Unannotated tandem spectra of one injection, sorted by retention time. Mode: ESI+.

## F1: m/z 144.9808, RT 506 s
# Ion m/z, rel_int
85.0434, 7
104.0439, 16
118.9673, 4
121.9667, 94
131.9616, 4
144.9824, 100

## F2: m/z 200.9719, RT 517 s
# Ion m/z, rel_int
106.0662, 18
156.9806, 25
170.9525, 26
177.9568, 18
200.9740, 100

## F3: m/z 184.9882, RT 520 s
# Ion m/z, rel_int
84.9441, 20
98.9616, 13
116.9698, 13
117.9804, 100
127.9780, 21
140.9909, 16
142.9211, 5
142.9933, 16
143.9952, 8
155.9794, 12
161.9720, 36
162.9705, 6
163.9653, 6
167.9067, 5
169.0257, 15
174.9828, 21
179.9833, 58
181.8645, 17

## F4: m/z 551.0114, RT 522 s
# Ion m/z, rel_int
95.0107, 100
117.9570, 29
119.9562, 19
133.9629, 18
184.9588, 27
186.9453, 23
225.9290, 18
228.9126, 18
229.9249, 38
234.9295, 17
245.9489, 19
246.9180, 24
247.9295, 23
248.9157, 27
249.9153, 19
250.9128, 21
257.9528, 25
299.9296, 18
319.9547, 24
321.9390, 26
367.9474, 17
370.9720, 19
372.7032, 17
397.9728, 22
411.9373, 24
413.9392, 18
431.0081, 21
433.9308, 22
453.9393, 26
509.8755, 24
509.9809, 27
510.9861, 25
528.0040, 43
531.5067, 24
536.9954, 19
540.0281, 23

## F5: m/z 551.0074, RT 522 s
# Ion m/z, rel_int
95.0103, 100
115.9637, 23
117.9603, 99
134.9691, 23
151.9841, 27
184.9607, 70
227.9220, 30
247.9397, 41
250.9191, 43
270.9132, 21
317.9400, 64
319.9377, 36
321.9297, 58
324.8502, 23
342.9268, 40
346.8341, 21
347.8836, 24
383.9412, 23
411.9503, 35
433.9500, 38
451.9552, 55
453.9526, 25
454.9307, 47
480.9909, 28
509.8864, 30
509.9823, 47
510.4759, 25
510.9923, 26
525.8921, 23
527.9891, 41
528.9783, 45
536.9992, 60
537.4917, 38
537.9871, 70
541.9663, 23
544.9662, 26

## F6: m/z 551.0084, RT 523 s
# Ion m/z, rel_int
95.0107, 59
115.9643, 81
117.9583, 54
119.9540, 18
166.9511, 33
187.9477, 22
208.9560, 19
228.9132, 25
229.9290, 41
247.9452, 20
248.9245, 39
250.9158, 41
277.7912, 21
295.8673, 21
321.9337, 65
339.9364, 24
341.9330, 22
342.8463, 26
354.8421, 21
368.9779, 23
411.9307, 27
416.9436, 20
420.8653, 23
423.4439, 33
432.7532, 22
433.9414, 21
453.9476, 25
523.9616, 19
527.9895, 29
528.6637, 22
528.9915, 27
536.9983, 100
537.9943, 21
538.4971, 22
543.9501, 23
546.9724, 27

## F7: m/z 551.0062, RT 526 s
# Ion m/z, rel_int
95.0098, 50
115.9609, 100
117.9610, 43
120.9631, 17
133.9756, 30
151.9863, 22
155.9833, 18
175.9883, 16
184.9542, 24
201.9656, 18
229.9213, 24
245.9412, 21
247.9409, 24
248.9141, 27
249.0153, 20
259.9374, 22
319.9371, 21
320.9176, 14
321.9346, 33
349.9761, 15
360.8685, 15
411.9350, 15
452.9270, 14
453.9434, 21
454.9427, 20
523.9466, 22
525.9504, 16
526.9956, 52
527.5040, 20
527.8777, 16
527.9969, 86
528.9946, 40
536.9925, 49
538.0032, 35
539.5037, 19
545.9515, 19

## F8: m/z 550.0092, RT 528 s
# Ion m/z, rel_int
94.9989, 16
95.0100, 14
115.9602, 80
117.9615, 26
131.9736, 30
133.9694, 100
151.9865, 31
175.9870, 20
186.9458, 13
229.9217, 31
236.9589, 17
247.9335, 42
248.9199, 16
259.9305, 14
268.0002, 16
319.9321, 18
321.9336, 24
330.9637, 14
342.9162, 17
391.9380, 16
412.9467, 14
433.9415, 17
453.9476, 18
508.9832, 28
509.9938, 16
526.9915, 66
527.4961, 15
527.9958, 28
536.9912, 18
537.0217, 15
538.0038, 25
538.5053, 17
539.5002, 20
543.9534, 16
545.9533, 27
548.4971, 14

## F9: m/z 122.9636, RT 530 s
# Ion m/z, rel_int
81.9348, 5
108.9566, 10
113.9634, 100
114.9663, 11
115.9414, 11
122.9659, 18

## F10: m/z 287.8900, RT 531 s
# Ion m/z, rel_int
172.8657, 14
174.8700, 7
188.8791, 6
190.8714, 23
200.8723, 6
200.9722, 8
201.8632, 7
206.8837, 5
214.9935, 6
217.9866, 15
218.8696, 6
220.8702, 5
225.8994, 6
226.8948, 29
227.8944, 10
236.8654, 4
245.9837, 15
246.8740, 5
247.8594, 7
254.8933, 10
262.9829, 5
263.8650, 7
263.8942, 6
264.8732, 10
272.8675, 5
281.8836, 6
282.8848, 100
283.8864, 11
284.8863, 13

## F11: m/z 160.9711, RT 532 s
# Ion m/z, rel_int
84.9614, 31
97.9681, 100
98.9320, 23
107.0877, 29
111.9720, 29
113.9713, 25
114.9476, 18
115.9810, 48
116.0514, 23
117.9780, 45
130.9639, 23
131.9742, 77
132.9670, 35
133.9931, 40
134.9866, 54
141.9598, 38
157.9711, 25

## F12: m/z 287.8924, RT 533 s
# Ion m/z, rel_int
165.1169, 5
166.0971, 6
172.8680, 4
178.1403, 6
193.9872, 6
209.1214, 5
214.8966, 6
219.8755, 7
226.8984, 18
243.9659, 7
244.8623, 6
246.8636, 7
251.0283, 6
254.8842, 5
264.8874, 6
265.0039, 6
280.8871, 16
281.8879, 13
282.8833, 100
283.8783, 9
286.2774, 5

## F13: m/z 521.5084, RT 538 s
# Ion m/z, rel_int
83.0872, 15
188.8907, 24
225.9746, 33
244.9200, 17
277.9122, 23
312.9334, 26
321.9409, 16
360.9363, 17
368.9801, 24
395.4792, 51
405.9394, 17
406.7313, 24
413.9391, 15
424.4723, 29
433.9420, 18
442.5164, 31
451.9641, 20
453.9491, 54
454.9742, 24
461.9878, 18
474.2450, 18
480.4794, 64
498.4944, 12
499.4913, 18
507.4937, 100

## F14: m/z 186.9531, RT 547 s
# Ion m/z, rel_int
75.0268, 14
97.9905, 13
114.9748, 7
117.9330, 9
120.9779, 12
123.9439, 6
128.9549, 14
130.9668, 10
135.9424, 10
141.9782, 7
142.0077, 7
144.0024, 10
162.0133, 10
163.9422, 18
174.0427, 10
181.9510, 100
186.9516, 6

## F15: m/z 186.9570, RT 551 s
# Ion m/z, rel_int
101.9383, 7
114.9731, 20
117.9599, 5
128.9357, 6
144.9189, 7
145.9350, 14
146.9648, 8
153.9520, 6
155.0199, 6
159.9680, 5
163.9395, 12
163.9703, 4
181.9507, 100
186.9549, 12

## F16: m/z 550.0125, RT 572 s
# Ion m/z, rel_int
115.9579, 75
133.9683, 55
162.0320, 38
175.9850, 61
226.9527, 31
229.9195, 100
247.9465, 53
291.0168, 33
299.9227, 22
318.9221, 34
319.8763, 48
319.9381, 41
320.9193, 41
321.9279, 53
327.9920, 52
403.9499, 15
413.9344, 26
433.9496, 33
454.8473, 26
493.4519, 11
504.8826, 30
509.4857, 48
525.9673, 28
531.4690, 16

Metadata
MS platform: maXis
Run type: blank
Data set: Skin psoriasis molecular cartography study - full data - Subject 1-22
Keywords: Skin, Psoriasis
